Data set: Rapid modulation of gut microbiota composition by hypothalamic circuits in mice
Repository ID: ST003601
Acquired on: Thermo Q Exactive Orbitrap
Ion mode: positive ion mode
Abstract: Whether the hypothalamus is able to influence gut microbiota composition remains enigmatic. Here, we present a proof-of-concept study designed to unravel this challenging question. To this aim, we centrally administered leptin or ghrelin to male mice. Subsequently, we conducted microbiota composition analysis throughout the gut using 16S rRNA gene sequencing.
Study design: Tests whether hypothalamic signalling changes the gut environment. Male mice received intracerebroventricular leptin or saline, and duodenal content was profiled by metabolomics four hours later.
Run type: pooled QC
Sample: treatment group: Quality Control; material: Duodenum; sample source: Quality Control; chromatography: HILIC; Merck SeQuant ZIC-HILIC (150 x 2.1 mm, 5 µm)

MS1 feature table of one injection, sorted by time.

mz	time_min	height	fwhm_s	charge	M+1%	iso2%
182.0810	6.05	5.1e4	16	-	-	-
377.1449	6.05	4.2e4	13	-	-	-
97.0634	6.05	2.9e4	30	-	-	-
74.0964	6.11	9.5e5	33	-	-	-
88.0392	6.11	4.5e5	53	-	-	-
182.9850	6.11	3.4e5	26	-	-	-
412.3053	6.11	2.7e5	13	1	23	-
88.0757	6.11	2.5e5	23	-	-	-
141.1134	6.11	1.3e5	20	-	-	-
444.3681	6.11	9.8e4	20	-	-	-
718.5367	6.11	8.6e4	13	-	-	-
547.3040	6.11	8.5e4	13	-	-	-
373.2076	6.11	7.2e4	13	-	-	-
123.0853	6.11	6.5e4	20	-	-	-
329.1815	6.11	6.4e4	16	-	-	-
184.9855	6.11	6.1e4	40	-	-	-
414.3209	6.11	6.0e4	26	-	-	-
690.5064	6.11	5.9e4	20	-	-	-
130.0611	6.11	5.7e4	26	-	-	-
160.0967	6.11	5.5e4	36	-	-	-
322.1756	6.11	5.4e4	17	-	-	-
199.1805	6.11	3.7e4	36	-	-	-
69.0448	6.11	3.7e4	33	-	-	-
192.0688	6.11	3.3e4	23	-	-	-
97.0396	6.11	3.3e4	52	-	-	-
76.0758	6.11	3.1e4	56	-	-	-
210.0552	6.11	3.0e4	23	-	-	-
188.1643	6.11	2.9e4	13	-	-	-
132.0767	6.11	2.8e4	33	-	-	-
226.1181	6.11	2.6e4	53	-	-	-
181.9880	6.11	2.6e4	20	-	-	-
186.1489	6.11	2.6e4	23	-	-	-
420.3316	6.11	2.5e4	13	-	-	-
386.2895	6.16	1.2e6	13	1	22	-
123.0552	6.16	9.6e5	20	-	-	-
82.0481	6.16	7.5e5	76	-	-	-
108.0681	6.16	5.4e5	30	-	-	-
96.0636	6.16	3.7e5	33	-	-	-
67.0418	6.16	3.4e5	33	-	-	-
72.0808	6.16	2.5e5	56	-	-	-
302.2321	6.16	2.4e5	13	-	-	-
410.2894	6.16	2.3e5	13	-	-	-
458.3474	6.16	2.3e5	13	-	-	-
170.1174	6.16	2.1e5	16	-	-	-
81.0461	6.16	1.7e5	23	-	-	-
312.2164	6.16	1.7e5	17	-	-	-
124.0869	6.16	1.5e5	16	-	-	-
130.1087	6.16	1.5e5	30	-	-	-
440.3368	6.16	1.4e5	23	1	32	-
300.2164	6.16	1.2e5	13	-	-	-
550.3508	6.16	1.1e5	23	-	-	-
84.0442	6.16	6.7e4	20	-	-	-
202.1436	6.16	5.8e4	13	-	-	-
112.0869	6.16	5.8e4	26	-	-	-
73.0760	6.16	4.6e4	26	-	-	-
110.0599	6.16	4.6e4	20	-	-	-
316.2229	6.16	4.0e4	26	-	-	-
143.1178	6.16	3.5e4	16	-	-	-
128.0818	6.16	3.3e4	36	-	-	-
83.0460	6.16	3.1e4	40	-	-	-
521.5122	6.16	3.0e4	62	-	-	-
180.9897	6.16	2.6e4	16	-	-	-
89.0707	6.16	2.6e4	36	-	-	-
384.2738	6.22	9.3e5	13	1	20	-
118.0861	6.22	5.7e5	40	-	-	-
116.1069	6.22	3.7e5	26	-	-	-
71.0856	6.22	2.2e5	13	-	-	-
450.2845	6.22	2.2e5	13	1	24	-
89.1089	6.22	1.9e5	13	-	-	-
66.0340	6.22	1.7e5	26	-	-	-
171.1490	6.22	1.6e5	33	-	-	-
574.3128	6.22	1.4e5	13	-	-	-
370.2581	6.22	1.1e5	13	-	-	-
112.1120	6.22	1.0e5	13	-	-	-
228.1956	6.22	7.1e4	30	-	-	-
848.5769	6.22	6.5e4	20	-	-	-
663.3331	6.22	6.1e4	20	-	-	-
95.0572	6.22	5.5e4	13	-	-	-
538.2798	6.22	5.3e4	23	-	-	-
135.0790	6.22	3.1e4	119	-	-	-
128.1433	6.22	2.9e4	30	-	-	-
233.1281	6.27	2.9e5	16	-	-	-
761.3021	6.27	2.6e5	16	1	56	-
824.5790	6.27	1.8e5	16	1	60	-
250.1434	6.27	1.3e5	13	-	-	-
192.1018	6.27	3.4e4	13	-	-	-
115.0502	6.27	2.6e4	46	-	-	-
122.0843	6.27	2.5e4	73	-	-	-
328.3205	6.33	9.3e5	13	1	21	-
108.0681	6.33	5.1e5	20	-	-	-
67.0418	6.33	2.8e5	13	-	-	-
248.1312	6.33	9.8e4	13	-	-	-
796.5477	6.33	6.0e4	13	-	-	-
310.3096	6.33	5.5e4	16	-	-	-
526.3136	6.33	4.2e4	13	-	-	-
299.1386	6.33	3.5e4	16	-	-	-
159.1240	6.33	3.0e4	26	-	-	-
89.5066	6.33	3.0e4	23	-	-	-
318.2996	6.33	2.7e4	46	-	-	-
102.0913	6.38	1.1e6	53	-	-	-
358.2581	6.38	9.1e5	13	-	-	-
166.0722	6.38	7.2e5	13	-	-	-
158.1539	6.38	7.0e5	13	1	7	-
230.1748	6.38	4.9e5	13	-	-	-
274.2009	6.38	4.1e5	13	-	-	-
83.0399	6.38	3.7e5	36	-	-	-
286.2008	6.38	3.6e5	13	-	-	-
83.0801	6.38	2.1e5	23	-	-	-
455.3196	6.38	2.0e5	13	-	-	-
476.3009	6.38	1.9e5	10	-	-	-
363.1327	6.38	1.7e5	10	-	-	-
804.5891	6.38	1.4e5	13	-	-	-
172.1330	6.38	1.4e5	17	-	-	-
350.2069	6.38	1.2e5	10	-	-	-
81.0473	6.38	1.1e5	30	-	-	-
696.4159	6.38	1.0e5	13	-	-	-
188.1281	6.38	1.0e5	16	-	-	-
213.1232	6.38	9.5e4	20	-	-	-
125.1072	6.38	3.2e4	40	-	-	-
182.0091	6.38	2.8e4	66	-	-	-
428.3003	6.44	6.5e5	13	-	-	-
218.1133	6.44	3.3e5	13	-	-	-
774.5425	6.44	2.5e5	13	1	50	-
800.5790	6.44	1.8e5	16	-	-	-
201.0869	6.44	1.3e5	10	-	-	-
84.0442	6.44	8.1e4	33	-	-	-
547.3406	6.44	7.3e4	17	-	-	-
356.2427	6.44	5.3e4	13	-	-	-
126.0210	6.44	3.2e4	23	-	-	-
402.2845	6.49	5.9e5	10	-	-	-
224.0949	6.49	3.8e5	13	-	-	-
282.2787	6.49	3.7e5	10	-	-	-
200.1643	6.49	3.7e5	27	1	14	-
298.2737	6.49	3.7e5	13	-	-	-
142.1226	6.49	2.7e5	17	-	-	-
398.2897	6.49	2.0e5	17	-	-	-
184.0637	6.49	2.0e5	13	-	-	-
330.2381	6.49	1.5e5	13	-	-	-
471.3537	6.49	9.8e4	10	-	-	-
61.0286	6.49	7.9e4	30	-	-	-
142.0863	6.49	7.7e4	20	-	-	-
786.5991	6.49	3.2e4	30	-	-	-
790.5375	6.55	5.2e5	13	1	51	-
74.0600	6.55	3.8e5	13	-	-	-
780.5885	6.55	2.6e5	17	1	53	-
426.2844	6.55	2.0e5	10	-	-	-
359.1920	6.55	2.0e5	13	-	-	-
263.1421	6.55	1.2e5	10	-	-	-
180.1017	6.55	9.1e4	23	-	-	-
470.3838	6.55	9.1e4	20	-	-	-
83.0515	6.55	7.9e4	23	-	-	-
806.6029	6.55	6.7e4	13	1	48	-
216.1593	6.55	5.0e4	13	-	-	-
412.2690	6.55	4.5e4	17	-	-	-
164.0738	6.61	1.8e5	13	-	-	-
400.2689	6.61	1.7e5	17	-	-	-
782.5674	6.61	1.1e5	13	-	-	-
783.6071	6.61	9.4e4	23	-	-	-
876.5585	6.61	8.4e4	20	-	-	-
62.0432	6.61	3.1e4	46	-	-	-
150.0773	6.61	2.8e4	30	-	-	-
754.5697	6.66	3.5e5	20	1	45	-
302.3047	6.66	3.2e5	20	-	-	-
298.1141	6.66	2.5e5	10	-	-	-
728.5573	6.66	2.0e5	13	-	-	-
796.5834	6.66	1.4e5	17	1	44	-
782.6029	6.66	1.2e5	17	-	-	-
468.3682	6.66	5.7e4	13	-	-	-
217.1544	6.72	9.0e5	13	1	9	-
123.0552	6.72	8.7e5	33	-	-	-
83.0806	6.72	5.3e5	49	-	-	-
700.5270	6.72	2.4e5	13	1	44	25
83.0550	6.72	2.2e5	26	-	-	-
442.3521	6.72	2.2e5	17	1	40	-
300.1988	6.72	1.6e5	10	-	-	-
149.1073	6.72	2.9e4	23	-	-	-
358.2692	6.77	8.4e5	13	-	-	-
730.5362	6.77	2.4e5	10	-	-	-
101.0709	6.77	1.7e5	108	-	-	-
730.5726	6.77	9.3e4	20	-	-	-
144.1381	6.77	8.4e4	20	-	-	-
416.3367	6.83	8.5e5	13	-	-	-
444.3680	6.83	5.8e5	10	1	24	-
440.3366	6.83	4.1e5	20	1	29	-
533.2915	6.83	3.1e5	13	-	-	-
85.0841	6.83	2.1e5	112	-	-	-
462.2663	6.88	1.0e6	16	1	27	-
83.0579	6.88	9.3e5	33	-	-	-
536.3238	6.88	7.0e5	20	1	18	-
772.5833	6.88	3.0e5	20	1	39	12
386.2894	6.88	2.8e5	10	-	-	-
384.2737	6.88	2.7e5	20	-	-	-
388.3054	6.88	2.2e5	13	-	-	-
133.3296	6.88	2.1e5	23	-	-	-
83.0792	6.88	1.9e5	20	-	-	-
852.5580	6.88	1.4e5	23	-	-	-
226.6581	6.88	7.2e4	20	-	-	-
133.5803	6.88	6.6e4	20	-	-	-
87.0552	6.88	3.5e4	46	-	-	-
377.3237	6.88	3.1e4	112	-	-	-
